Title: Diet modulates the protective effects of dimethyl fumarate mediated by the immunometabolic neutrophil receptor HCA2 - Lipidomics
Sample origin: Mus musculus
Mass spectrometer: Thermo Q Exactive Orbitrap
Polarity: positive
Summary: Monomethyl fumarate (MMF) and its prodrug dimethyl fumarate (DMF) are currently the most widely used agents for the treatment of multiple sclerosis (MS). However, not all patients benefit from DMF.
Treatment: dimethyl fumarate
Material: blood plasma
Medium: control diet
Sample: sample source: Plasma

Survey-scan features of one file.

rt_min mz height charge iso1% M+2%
2.96 673.768 1.4e6 - - -
2.96 791.495 1.3e6 - - -
2.96 752.475 1.2e6 - - -
3.02 825.852 7.5e6 3 117 -
3.02 459.245 6.7e6 - - -
3.02 811.177 4.4e6 3 201 -
3.02 1029.622 4.3e6 1 81 -
3.02 690.188 3.4e6 2 57 -
3.02 1001.957 3.2e6 3 91 -
3.02 812.181 2.8e6 3 121 -
3.02 847.544 2.7e6 2 102 -
3.02 805.839 2.6e6 - - -
3.02 700.943 2.5e6 2 114 -
3.02 878.881 2.1e6 3 135 -
3.02 767.152 1.9e6 - - -
3.02 688.444 1.5e6 - - -
3.02 1296.304 1.5e6 2 93 -
3.02 804.021 1.5e6 - - -
3.02 679.683 8.3e5 - - -
3.07 899.230 9.2e6 3 173 -
3.07 426.355 7.9e6 - - -
3.07 1014.150 7.0e6 - - -
3.07 782.494 3.8e6 3 74 -
3.07 805.504 3.6e6 - - -
3.07 1511.986 3.5e6 - - -
3.07 871.892 2.7e6 3 109 -
3.07 1295.804 2.3e6 1 60 -
3.07 1318.818 2.0e6 - - -
3.07 737.801 1.9e6 - - -
3.07 908.901 1.8e6 - - -
3.07 817.517 1.3e6 - - -
3.11 1509.480 8.5e6 2 283 -
3.11 1261.314 7.3e6 2 143 -
3.11 827.865 2.9e6 - - -
3.11 842.543 2.4e6 - - -
3.11 776.488 2.3e6 - - -
3.11 657.169 1.6e6 - - -
3.11 1252.278 1.4e6 - - -
3.11 667.924 1.4e6 - - -
3.11 1119.696 1.4e6 1 93 -
